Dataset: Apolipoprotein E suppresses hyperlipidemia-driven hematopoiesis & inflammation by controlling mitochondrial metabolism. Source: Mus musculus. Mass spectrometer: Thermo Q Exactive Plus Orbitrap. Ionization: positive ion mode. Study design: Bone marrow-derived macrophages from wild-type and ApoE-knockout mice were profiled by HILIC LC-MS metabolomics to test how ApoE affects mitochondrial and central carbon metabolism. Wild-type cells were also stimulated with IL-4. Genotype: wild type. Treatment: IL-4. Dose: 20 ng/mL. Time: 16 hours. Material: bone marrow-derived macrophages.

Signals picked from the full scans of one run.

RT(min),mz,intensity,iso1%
4.16,281.115,1.4e5,-
4.16,165.113,1.3e5,-
4.16,293.115,1.3e5,-
4.16,296.135,1.3e5,-
4.16,286.201,1.2e5,-
4.16,318.191,1.2e5,-
4.16,158.117,1.2e5,-
4.16,414.269,1.1e5,-
4.16,269.078,1.1e5,-
4.16,288.253,1.1e5,-
4.16,262.201,9.9e4,-
4.16,268.212,9.6e4,-
4.16,281.173,9.5e4,-
4.16,162.112,8.7e4,-
4.16,357.238,8.4e4,-
4.16,224.095,8.4e4,-
4.16,253.104,8.3e4,-
4.16,212.138,8.0e4,-
4.16,276.217,7.8e4,-
4.16,288.087,7.6e4,-
4.16,252.188,7.3e4,-
4.18,189.052,1.6e6,7
4.18,124.087,1.1e6,6
4.18,136.062,6.2e5,-
4.18,177.112,3.2e5,-
4.18,195.115,2.7e5,-
4.18,168.025,2.4e5,-
4.18,195.132,2.4e5,-
4.18,327.201,2.2e5,-
4.18,281.106,2.0e5,-
4.18,184.181,1.9e5,-
4.18,116.107,1.9e5,-
4.18,117.113,1.4e5,-
4.18,172.133,1.3e5,-
4.18,313.212,1.1e5,-
4.18,243.002,1.1e5,-
4.18,60.064,1.1e5,-
4.18,201.975,9.5e4,-
4.18,96.056,9.3e4,-
4.18,652.409,7.9e4,-
4.21,170.129,3.2e5,-
4.21,608.384,1.4e5,-
4.21,144.102,8.5e4,-
4.21,247.173,7.9e4,-
4.24,241.203,2.0e5,-
4.24,195.130,1.8e5,-
4.24,174.149,1.3e5,-
4.24,304.212,1.3e5,-
4.24,123.060,1.1e5,-
4.24,196.154,1.1e5,-
4.24,250.093,8.7e4,-
4.24,275.204,7.7e4,-
4.24,336.158,7.7e4,-
4.27,299.100,9.4e5,11
4.27,206.139,6.1e5,-
4.27,159.113,4.1e5,-
4.27,309.869,3.9e5,-
4.27,104.071,3.8e5,-
4.27,226.180,3.3e5,-
4.27,266.105,3.0e5,-
4.27,230.175,2.6e5,-
4.27,233.915,2.6e5,-
4.27,272.185,2.5e5,-
4.27,125.071,2.4e5,-
4.27,201.134,2.2e5,-
4.27,106.086,2.2e5,-
4.27,268.104,2.1e5,-
4.27,290.160,1.9e5,-
4.27,276.144,1.7e5,-
4.27,190.957,1.6e5,-
4.27,88.076,1.6e5,-
4.27,394.847,1.6e5,-
4.27,225.148,1.5e5,-
4.27,126.055,1.3e5,-
4.27,155.106,1.3e5,-
4.27,145.985,1.3e5,-
4.27,84.057,1.2e5,-
4.27,248.170,1.2e5,-
4.27,303.191,1.1e5,-
4.27,306.137,1.1e5,-
4.27,208.162,1.0e5,-
4.27,258.170,1.0e5,-
4.27,125.939,9.8e4,-
4.27,193.118,9.8e4,-
4.27,288.228,9.7e4,-
4.27,331.186,9.5e4,-
4.27,267.157,8.8e4,-
4.27,294.173,8.8e4,-
4.27,280.121,8.5e4,-
4.27,80.049,8.4e4,-
4.27,173.117,8.1e4,-
4.27,119.090,7.9e4,-
4.27,148.097,7.7e4,-
4.27,103.955,7.5e4,-
4.30,146.980,1.3e6,-
4.30,244.191,9.2e5,16
4.30,246.170,7.7e5,-
4.30,404.206,7.3e5,-
4.30,215.128,6.9e5,-
4.30,131.118,6.8e5,-
4.30,199.149,5.6e5,-
4.30,229.143,5.4e5,-
4.30,260.186,4.5e5,16
4.30,173.128,4.3e5,-
4.30,337.142,4.1e5,-
4.30,300.092,3.9e5,-
4.30,273.181,3.8e5,-
4.30,253.084,3.1e5,-
4.30,393.285,3.0e5,24
4.30,174.112,2.4e5,-
4.30,248.149,2.3e5,-
4.30,150.112,2.0e5,-
4.30,227.164,1.9e5,-
4.30,129.102,1.9e5,-
4.30,145.097,1.8e5,-
4.30,115.087,1.7e5,-
4.30,185.117,1.6e5,-
4.30,290.196,1.6e5,-
4.30,316.211,1.5e5,-
4.30,188.957,1.5e5,-
4.30,312.155,1.5e5,-
4.30,209.103,1.5e5,-
4.30,393.158,1.4e5,-
4.30,146.081,1.3e5,-
4.30,395.195,1.3e5,-
4.30,332.243,1.3e5,-
4.30,245.175,1.2e5,-
4.30,164.082,1.1e5,-
4.30,332.206,1.0e5,-
4.30,300.216,1.0e5,-
4.30,171.101,1.0e5,-
4.30,375.098,9.3e4,-
4.30,298.185,8.4e4,-
4.30,239.128,8.2e4,-
4.30,204.159,7.3e4,-
4.30,223.169,7.3e4,-
4.32,186.058,1.3e6,-
4.32,133.086,8.2e5,-
4.32,130.086,7.4e5,-
4.32,143.081,7.1e5,-
4.32,89.060,5.4e5,-
4.32,175.108,2.8e5,-
4.32,197.117,2.7e5,-
4.32,227.128,1.1e5,-
4.32,127.073,1.1e5,-
4.32,151.090,1.0e5,-
4.32,269.174,8.7e4,-
4.32,213.112,7.4e4,-
4.35,72.081,2.6e5,-
4.35,239.068,2.5e5,-
4.35,223.094,1.9e5,-
4.35,255.120,7.6e4,-
4.38,124.052,1.5e5,-
4.38,70.065,1.4e5,-
4.38,234.133,1.3e5,-
4.38,257.138,1.2e5,-
4.38,212.164,9.7e4,-
4.38,151.091,8.0e4,-
4.41,74.096,7.5e5,-
4.41,100.112,1.3e5,-
4.41,241.143,1.1e5,-
4.41,445.246,1.1e5,-
4.41,167.107,8.6e4,-
4.41,151.112,7.9e4,-
4.44,120.056,1.9e5,-
4.44,126.077,1.8e5,-
4.44,110.071,1.7e5,-
4.44,125.082,1.5e5,-
4.44,164.967,1.5e5,-
4.44,134.071,1.4e5,-
4.44,111.066,1.4e5,-
4.44,111.092,1.3e5,-
4.44,179.107,9.2e4,-
4.44,149.082,7.3e4,-
4.46,326.217,2.5e5,-
4.46,282.191,2.3e5,-
4.46,370.243,1.9e5,-
4.46,238.165,1.8e5,-
4.46,162.009,1.4e5,-
4.46,112.062,1.1e5,-
4.46,244.154,9.1e4,-
4.49,247.167,8.6e5,-
4.49,224.892,6.3e5,-
4.49,207.159,4.9e5,-
4.49,418.058,3.4e5,-
4.49,211.133,3.0e5,-
4.49,259.165,2.1e5,-
4.49,113.107,1.8e5,-
4.49,405.210,1.8e5,-
4.49,183.101,1.6e5,-
4.49,364.142,1.5e5,-
4.49,341.817,1.3e5,-
4.49,422.195,1.2e5,-
4.49,360.201,1.2e5,-
4.49,137.096,1.1e5,-
4.49,226.890,1.1e5,-
4.49,283.130,8.6e4,-
4.49,378.873,7.4e4,-
4.52,267.145,1.7e6,12
4.52,218.138,6.4e5,12
